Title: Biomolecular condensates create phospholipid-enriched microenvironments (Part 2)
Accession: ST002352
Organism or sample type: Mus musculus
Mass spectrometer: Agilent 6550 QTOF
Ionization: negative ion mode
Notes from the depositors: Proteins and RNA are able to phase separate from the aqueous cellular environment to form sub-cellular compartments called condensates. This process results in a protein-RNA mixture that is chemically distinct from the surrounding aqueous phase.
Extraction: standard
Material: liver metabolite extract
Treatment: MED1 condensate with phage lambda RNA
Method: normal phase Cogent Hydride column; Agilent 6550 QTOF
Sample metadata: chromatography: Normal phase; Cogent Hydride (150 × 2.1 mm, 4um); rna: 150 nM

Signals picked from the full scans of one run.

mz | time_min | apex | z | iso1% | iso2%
816.576 | 9.12 | 4.0e5 | 1 | 45 | -
509.312 | 9.12 | 7.8e4 | 2 | 60 | -
188.057 | 9.14 | 2.3e6 | 1 | 7 | 1
287.983 | 9.14 | 6.9e4 | 1 | 23 | -
128.036 | 9.14 | 5.7e4 | - | - | -
286.024 | 9.16 | 6.6e4 | - | - | -
360.036 | 9.17 | 1.7e6 | 1 | 11 | 7
629.135 | 9.17 | 8.3e4 | 1 | 25 | -
558.064 | 9.21 | 2.0e5 | 1 | 19 | 6
132.031 | 9.24 | 3.6e5 | 1 | 6 | -
203.068 | 9.26 | 5.3e4 | - | - | -
116.072 | 9.29 | 3.0e5 | 1 | 7 | -
258.039 | 9.29 | 6.6e4 | - | - | -
389.052 | 9.31 | 1.2e6 | 1 | 12 | 7
376.103 | 9.31 | 1.1e5 | 1 | 13 | 9
131.035 | 9.31 | 6.8e4 | - | - | -
270.926 | 9.32 | 5.7e4 | - | - | -
352.997 | 9.36 | 4.6e5 | 1 | 13 | 60
356.994 | 9.36 | 1.8e5 | 1 | 15 | 11
249.056 | 9.36 | 5.3e4 | - | - | -
96.960 | 9.39 | 2.6e6 | - | - | -
468.130 | 9.39 | 3.9e5 | 1 | 20 | 8
174.938 | 9.42 | 2.2e6 | - | - | -
176.935 | 9.42 | 1.8e5 | - | - | -
98.957 | 9.42 | 1.1e5 | - | - | -
252.915 | 9.44 | 2.4e5 | - | - | -
175.938 | 9.44 | 1.3e5 | - | - | -
816.139 | 9.44 | 7.9e4 | 1 | 37 | 53
194.906 | 9.47 | 1.8e5 | - | - | -
639.093 | 9.47 | 1.1e5 | 1 | 29 | 41
350.999 | 9.47 | 9.5e4 | - | - | -
695.014 | 9.47 | 7.5e4 | 1 | 36 | 87
347.004 | 9.49 | 1.6e6 | 1 | 15 | 38
172.999 | 9.49 | 2.3e5 | 2 | 14 | -
173.996 | 9.51 | 9.9e4 | 2 | 17 | -
384.960 | 9.52 | 7.5e4 | - | - | -
316.045 | 9.55 | 9.3e4 | - | - | -
172.958 | 9.57 | 2.4e5 | - | - | -
558.924 | 9.57 | 7.1e4 | 1 | 29 | 53
315.042 | 9.60 | 7.8e5 | - | - | -
232.925 | 9.60 | 7.4e5 | - | - | -
335.048 | 9.60 | 5.1e5 | 1 | 13 | 3
292.892 | 9.60 | 3.8e5 | - | - | -
340.001 | 9.60 | 2.9e5 | 1 | 26 | 14
246.941 | 9.60 | 1.6e5 | - | - | -
292.946 | 9.60 | 1.4e5 | 1 | 19 | 14
233.925 | 9.60 | 1.1e5 | - | - | -
351.050 | 9.60 | 1.1e5 | - | - | -
293.892 | 9.60 | 7.8e4 | - | - | -
294.890 | 9.60 | 6.0e4 | - | - | -
311.902 | 9.60 | 5.3e4 | - | - | -
59.014 | 9.62 | 1.9e6 | - | - | -
343.996 | 9.62 | 2.9e5 | 1 | 16 | -
310.903 | 9.62 | 2.6e5 | - | - | -
155.002 | 9.62 | 2.5e5 | - | - | -
116.928 | 9.62 | 1.6e5 | - | - | -
234.923 | 9.62 | 1.1e5 | - | - | -
370.869 | 9.62 | 8.0e4 | 1 | 26 | 23
369.061 | 9.62 | 7.7e4 | 1 | 19 | -
336.899 | 9.62 | 6.9e4 | 1 | 23 | -
118.051 | 9.64 | 2.5e5 | - | - | -
292.021 | 9.64 | 1.4e5 | - | - | -
175.025 | 9.64 | 1.2e5 | - | - | -
403.067 | 9.69 | 3.2e5 | - | - | -
351.999 | 9.69 | 5.9e4 | - | - | -
132.031 | 9.70 | 2.7e5 | - | - | -
289.116 | 9.72 | 2.4e5 | 1 | 13 | -
405.025 | 9.72 | 2.4e5 | - | - | -
383.077 | 9.72 | 1.6e5 | 1 | 19 | -
654.087 | 9.72 | 7.7e4 | 1 | 29 | 45
406.023 | 9.72 | 7.3e4 | - | - | -
305.101 | 9.74 | 1.7e7 | - | - | -
611.205 | 9.74 | 6.7e4 | 1 | 28 | -
306.079 | 9.79 | 1.1e7 | 1 | 12 | 4
613.160 | 9.79 | 2.1e5 | 1 | 25 | 13
272.089 | 9.79 | 1.2e5 | - | - | -
404.045 | 9.80 | 9.1e4 | - | - | -
406.008 | 9.80 | 8.9e4 | 1 | 30 | -
320.107 | 9.80 | 8.5e4 | - | - | -
405.109 | 9.84 | 6.6e4 | - | - | -
261.074 | 9.85 | 1.8e6 | - | - | -
191.021 | 9.87 | 3.1e6 | 1 | 6 | 2
111.009 | 9.87 | 1.4e5 | - | - | -
96.960 | 9.88 | 3.6e5 | - | - | -
174.938 | 9.88 | 2.9e5 | - | - | -
146.046 | 9.94 | 1.1e6 | 1 | 6 | -
128.036 | 9.94 | 5.5e4 | - | - | -
389.052 | 9.95 | 3.8e5 | - | - | -
391.010 | 9.97 | 2.5e5 | 1 | 22 | -
351.051 | 9.97 | 2.2e5 | 1 | 18 | -
145.039 | 9.97 | 1.6e5 | - | - | -
369.061 | 9.97 | 1.6e5 | 1 | 17 | -
333.040 | 9.97 | 7.3e4 | - | - | -
289.068 | 9.97 | 5.9e4 | - | - | -
388.067 | 10.05 | 2.8e5 | - | - | -
619.162 | 10.07 | 5.5e4 | - | - | -
581.206 | 10.08 | 3.1e5 | 1 | 25 | -
390.025 | 10.08 | 3.1e5 | - | - | -
290.102 | 10.10 | 2.1e7 | - | - | -
246.110 | 10.10 | 1.2e5 | - | - | -
368.077 | 10.12 | 1.3e5 | - | - | -
350.066 | 10.12 | 6.3e4 | - | - | -
338.066 | 10.13 | 7.5e4 | - | - | -
88.040 | 10.15 | 5.0e5 | - | - | -
215.068 | 10.17 | 4.9e5 | 1 | 10 | -
343.021 | 10.18 | 1.1e5 | - | - | -
635.113 | 10.18 | 9.1e4 | - | - | -
344.006 | 10.20 | 3.9e5 | 1 | 13 | -
307.079 | 10.23 | 2.6e5 | - | - | -
351.051 | 10.23 | 2.4e5 | 1 | 18 | -
369.061 | 10.23 | 1.7e5 | 1 | 19 | -
333.040 | 10.23 | 8.2e4 | - | - | -
391.010 | 10.25 | 3.5e5 | 1 | 21 | 8
389.051 | 10.25 | 3.0e5 | - | - | -
636.098 | 10.25 | 1.2e5 | - | - | -
391.052 | 10.25 | 9.4e4 | - | - | -
621.130 | 10.28 | 6.3e4 | - | - | -
605.145 | 10.41 | 7.7e5 | 1 | 35 | 21
313.054 | 10.41 | 5.2e5 | 1 | 25 | 18
145.061 | 10.43 | 9.8e4 | - | - | -
954.192 | 10.55 | 2.1e5 | 1 | 37 | -
662.102 | 10.56 | 1.1e5 | - | - | -
540.054 | 10.56 | 7.6e4 | - | - | -
615.119 | 10.58 | 2.6e5 | 1 | 21 | -
323.029 | 10.58 | 1.5e5 | - | - | -
262.069 | 10.61 | 6.2e4 | - | - | -
130.944 | 10.61 | 5.6e4 | - | - | -
391.009 | 10.63 | 2.9e5 | 1 | 22 | -
305.099 | 10.63 | 1.8e5 | - | - | -
369.061 | 10.63 | 1.3e5 | - | - | -
112.986 | 10.63 | 9.5e4 | - | - | -
115.921 | 10.63 | 9.3e4 | - | - | -
602.346 | 10.63 | 7.6e4 | - | - | -
416.705 | 10.63 | 7.5e4 | 2 | 45 | -
172.958 | 10.63 | 5.7e4 | - | - | -
406.721 | 10.65 | 1.8e5 | 2 | 41 | -
582.378 | 10.65 | 1.7e5 | 1 | 32 | -
814.447 | 10.66 | 6.3e4 | - | - | -
580.362 | 10.68 | 6.2e4 | - | - | -
405.713 | 10.70 | 6.6e4 | - | - | -
554.346 | 10.79 | 6.4e4 | - | - | -
392.705 | 10.81 | 9.8e4 | 2 | 42 | -
786.416 | 10.81 | 8.5e4 | 1 | 36 | -
1078.506 | 10.83 | 1.2e5 | 1 | 51 | -
294.092 | 10.94 | 1.2e5 | - | - | -
291.087 | 10.98 | 2.5e7 | - | - | -
292.088 | 11.04 | 8.2e6 | 1 | 17 | -
145.039 | 11.04 | 2.9e5 | - | - | -
247.094 | 11.04 | 2.8e5 | - | - | -
273.073 | 11.04 | 2.2e5 | - | - | -
123.044 | 11.04 | 6.5e4 | - | - | -
913.213 | 11.09 | 3.0e5 | 1 | 35 | -
621.122 | 11.09 | 2.3e5 | 1 | 23 | -
164.012 | 11.09 | 7.3e4 | - | - | -
329.031 | 11.11 | 1.4e5 | - | - | -
855.206 | 11.11 | 6.8e4 | - | - | -
233.079 | 11.14 | 3.3e5 | - | - | -
215.068 | 11.16 | 3.7e5 | 1 | 9 | -
333.040 | 11.18 | 9.4e4 | - | - | -
463.098 | 11.19 | 7.4e5 | 1 | 15 | -
171.007 | 11.19 | 1.9e5 | - | - | -
581.124 | 11.19 | 6.5e4 | - | - | -
487.043 | 11.21 | 1.7e5 | 1 | 23 | -
459.066 | 11.22 | 9.1e4 | - | - | -
638.147 | 11.26 | 5.4e5 | 1 | 26 | 6
346.057 | 11.26 | 3.8e5 | 1 | 13 | -
369.061 | 11.34 | 1.1e5 | - | - | -
351.051 | 11.36 | 1.5e5 | - | - | -
291.152 | 11.37 | 1.7e6 | - | - | -
391.009 | 11.39 | 2.0e5 | 1 | 23 | -
315.042 | 11.39 | 8.5e4 | - | - | -
551.113 | 11.42 | 2.3e5 | 1 | 18 | -
259.023 | 11.42 | 1.0e5 | - | - | -
115.921 | 11.42 | 7.1e4 | - | - | -
431.017 | 11.52 | 6.4e4 | - | - | -
611.145 | 11.54 | 5.3e5 | 1 | 26 | 13
305.070 | 11.54 | 1.9e5 | 2 | 25 | -
202.946 | 11.54 | 8.3e4 | - | - | -
389.056 | 11.56 | 8.9e4 | - | - | -
521.102 | 11.59 | 8.5e4 | - | - | -
248.974 | 11.61 | 3.8e5 | - | - | -
232.925 | 11.61 | 6.3e4 | - | - | -
426.022 | 11.62 | 1.7e5 | - | - | -
96.976 | 11.64 | 9.7e4 | - | - | -
214.049 | 11.64 | 9.0e4 | - | - | -
156.998 | 11.64 | 7.1e4 | - | - | -
234.921 | 11.65 | 9.2e4 | - | - | -
313.065 | 11.67 | 1.6e5 | - | - | -
191.020 | 11.67 | 7.4e4 | - | - | -
61.988 | 11.67 | 5.5e4 | - | - | -
98.972 | 11.69 | 4.0e5 | - | - | -
605.156 | 11.69 | 2.0e5 | 1 | 26 | -
238.893 | 11.69 | 7.1e4 | - | - | -
236.917 | 11.69 | 6.8e4 | - | - | -
180.941 | 11.71 | 5.8e5 | - | - | -
178.945 | 11.71 | 2.1e5 | - | - | -
100.968 | 11.71 | 1.8e5 | - | - | -
181.941 | 11.71 | 6.2e4 | - | - | -
182.938 | 11.71 | 5.4e4 | - | - | -
176.950 | 11.72 | 1.7e5 | - | - | -
174.953 | 11.72 | 1.4e5 | - | - | -
190.966 | 11.72 | 5.8e4 | - | - | -
264.906 | 11.75 | 1.1e5 | - | - | -
382.843 | 11.79 | 7.8e4 | 1 | 27 | 65
262.910 | 11.80 | 1.3e5 | - | - | -
242.904 | 11.82 | 9.3e4 | - | - | -
320.881 | 11.84 | 2.1e5 | - | - | -
322.877 | 11.84 | 1.0e5 | - | - | -
124.967 | 11.84 | 7.5e4 | - | - | -
318.885 | 11.85 | 1.0e5 | 1 | 19 | -
122.970 | 11.87 | 2.3e6 | - | - | -
123.969 | 11.87 | 1.2e5 | - | - | -
240.908 | 11.90 | 1.8e5 | - | - | -
238.912 | 11.94 | 1.0e5 | - | - | -
286.911 | 11.99 | 5.3e4 | - | - | -
284.915 | 12.02 | 1.1e5 | - | - | -
204.943 | 12.43 | 8.0e4 | - | - | -
175.073 | 12.55 | 1.9e5 | - | - | -
157.062 | 12.55 | 6.6e4 | - | - | -
115.921 | 12.60 | 5.8e4 | - | - | -
201.950 | 12.71 | 7.5e4 | - | - | -
289.280 | 12.76 | 5.3e4 | - | - | -
202.946 | 12.80 | 3.8e5 | - | - | -
391.009 | 12.85 | 1.4e5 | - | - | -
216.962 | 12.96 | 9.5e4 | - | - | -
333.040 | 13.06 | 6.4e4 | - | - | -
369.061 | 13.19 | 1.7e5 | - | - | -
351.051 | 13.29 | 2.1e5 | - | - | -
289.278 | 13.29 | 5.8e4 | - | - | -
289.287 | 13.43 | 5.9e4 | - | - | -
289.284 | 14.00 | 6.1e4 | - | - | -
473.035 | 14.37 | 8.6e4 | - | - | -
262.069 | 14.98 | 8.0e4 | - | - | -
289.287 | 15.16 | 6.3e4 | - | - | -
247.094 | 15.26 | 1.5e5 | - | - | -
316.117 | 15.28 | 6.2e4 | - | - | -
294.092 | 15.43 | 7.2e4 | - | - | -
289.286 | 15.43 | 6.4e4 | - | - | -
292.088 | 15.86 | 4.4e6 | - | - | -
293.089 | 16.39 | 7.6e5 | - | - | -
273.073 | 16.44 | 1.1e5 | - | - | -
291.153 | 16.55 | 1.7e6 | - | - | -
289.287 | 16.75 | 6.5e4 | - | - | -
289.279 | 17.20 | 6.4e4 | - | - | -
315.042 | 17.21 | 4.3e5 | - | - | -
342.000 | 17.73 | 5.2e5 | 1 | 13 | -
636.086 | 17.73 | 1.5e5 | 1 | 29 | -
343.996 | 17.74 | 9.6e6 | 1 | 12 | -
346.000 | 17.79 | 2.3e5 | - | - | -
289.280 | 18.07 | 5.3e4 | - | - | -
289.280 | 18.47 | 5.8e4 | - | - | -
335.048 | 18.59 | 8.6e4 | - | - | -
289.282 | 18.73 | 5.7e4 | - | - | -
313.066 | 19.00 | 1.7e5 | - | - | -
94.981 | 19.02 | 1.5e5 | - | - | -
141.017 | 19.03 | 5.3e5 | - | - | -
145.039 | 19.28 | 2.4e5 | - | - | -
108.997 | 19.31 | 1.2e5 | - | - | -
289.277 | 19.48 | 5.5e4 | - | - | -
289.286 | 19.94 | 5.7e4 | - | - | -
289.280 | 20.50 | 5.5e4 | - | - | -
440.874 | 22.85 | 2.2e5 | - | - | -
276.932 | 22.87 | 8.6e4 | - | - | -
336.900 | 22.89 | 5.5e5 | 1 | 24 | -
272.938 | 22.89 | 2.5e5 | - | - | -
381.906 | 22.89 | 1.8e5 | - | - | -
544.848 | 22.89 | 8.2e4 | - | - | -
350.915 | 22.90 | 6.2e5 | - | - | -
292.892 | 22.90 | 1.7e5 | - | - | -
498.896 | 22.90 | 1.1e5 | - | - | -
589.854 | 22.90 | 7.7e4 | - | - | -
286.954 | 22.90 | 6.8e4 | 1 | 26 | -
200.990 | 22.90 | 5.7e4 | - | - | -
543.851 | 22.90 | 5.5e4 | - | - | -
379.910 | 22.92 | 3.1e5 | - | - | -
485.880 | 22.92 | 1.6e5 | - | - | -
364.930 | 22.92 | 1.5e5 | - | - | -
408.937 | 22.92 | 6.9e4 | 1 | 28 | -
482.887 | 22.92 | 6.7e4 | - | - | -
352.913 | 22.94 | 1.0e5 | - | - | -
271.941 | 22.94 | 6.3e4 | - | - | -
396.919 | 22.94 | 5.5e4 | - | - | -
483.883 | 22.95 | 2.6e5 | - | - | -
335.903 | 22.95 | 1.4e5 | - | - | -
486.878 | 22.95 | 9.7e4 | 1 | 28 | -
441.874 | 22.95 | 7.8e4 | - | - | -
259.922 | 22.95 | 7.7e4 | - | - | -
562.858 | 22.95 | 6.6e4 | - | - | -
246.941 | 22.97 | 2.2e5 | - | - | -
454.889 | 22.97 | 6.8e4 | 1 | 38 | -
362.896 | 22.97 | 6.5e4 | - | - | -
273.937 | 22.97 | 5.4e4 | - | - | -
484.881 | 23.00 | 4.1e5 | - | - | -
186.974 | 23.00 | 2.7e5 | - | - | -
349.918 | 23.00 | 1.6e5 | - | - | -
338.897 | 23.00 | 8.9e4 | - | - | -
380.907 | 23.02 | 6.3e5 | - | - | -
232.925 | 23.02 | 4.5e5 | - | - | -
172.959 | 23.02 | 4.0e5 | - | - | -
258.922 | 23.02 | 3.5e5 | - | - | -
394.922 | 23.02 | 2.9e5 | 1 | 27 | -
351.915 | 23.02 | 1.6e5 | - | - | -
393.925 | 23.02 | 1.4e5 | - | - | -
382.904 | 23.02 | 1.2e5 | - | - | -
310.903 | 23.02 | 1.1e5 | - | - | -
257.925 | 23.02 | 9.1e4 | - | - | -
233.925 | 23.02 | 7.7e4 | - | - | -
260.919 | 23.02 | 7.7e4 | - | - | -
692.828 | 23.02 | 7.0e4 | 1 | 57 | 35
691.831 | 23.02 | 6.8e4 | - | - | -
290.948 | 23.02 | 5.6e4 | - | - | -
155.002 | 23.04 | 3.2e5 | - | - | -
588.854 | 23.04 | 1.7e5 | - | - | -
587.857 | 23.04 | 1.3e5 | - | - | -
439.877 | 23.04 | 1.1e5 | - | - | -
292.946 | 23.05 | 8.5e4 | - | - | -
234.923 | 23.05 | 6.2e4 | - | - | -
497.899 | 23.07 | 7.1e4 | - | - | -
169.018 | 23.09 | 7.7e4 | 1 | 9 | -
154.949 | 23.10 | 8.8e4 | - | - | -
302.929 | 23.68 | 1.2e5 | - | - | -
316.945 | 23.93 | 9.6e4 | - | - | -
301.932 | 23.96 | 6.1e4 | - | - | -
212.971 | 23.96 | 5.6e4 | - | - | -
290.100 | 24.01 | 7.1e5 | - | - | -
305.100 | 24.06 | 3.0e6 | 1 | 12 | 2
247.094 | 24.79 | 6.8e4 | - | - | -
292.088 | 24.95 | 1.9e6 | 1 | 18 | -
138.988 | 25.42 | 7.4e4 | - | - | -
153.004 | 25.57 | 7.8e4 | - | - | -
61.988 | 25.91 | 5.3e4 | - | - | -
313.065 | 26.15 | 6.9e4 | - | - | -
262.039 | 26.21 | 3.3e5 | - | - | -
141.017 | 26.21 | 2.4e5 | 1 | 5 | -
263.035 | 26.21 | 2.3e5 | 1 | 9 | -
261.042 | 26.21 | 2.2e5 | - | - | -
306.046 | 26.21 | 9.1e4 | - | - | -
260.046 | 26.21 | 7.3e4 | - | - | -
305.050 | 26.21 | 6.4e4 | - | - | -
218.032 | 26.23 | 4.2e5 | - | - | -
219.028 | 26.23 | 3.6e5 | 1 | 11 | 10
217.035 | 26.23 | 2.2e5 | - | - | -
42.999 | 26.23 | 1.1e5 | - | - | -
216.039 | 26.23 | 5.6e4 | - | - | -
149.025 | 26.23 | 5.5e4 | - | - | -
104.021 | 26.25 | 1.2e5 | - | - | -
145.099 | 26.31 | 1.5e5 | 1 | 8 | -
156.992 | 26.33 | 4.2e6 | 1 | 4 | 6
352.945 | 26.33 | 2.7e5 | 1 | 12 | 26
450.922 | 26.33 | 2.0e5 | - | - | -
254.968 | 26.33 | 1.8e5 | - | - | -
243.076 | 26.33 | 1.8e5 | - | - | -
548.899 | 26.33 | 1.1e5 | - | - | -
263.098 | 26.33 | 9.1e4 | - | - | -
646.876 | 26.33 | 9.0e4 | - | - | -
452.921 | 26.33 | 6.4e4 | - | - | -
744.853 | 26.33 | 5.5e4 | - | - | -
366.996 | 26.48 | 6.6e4 | 1 | 15 | -
329.040 | 26.49 | 2.1e5 | 1 | 15 | -
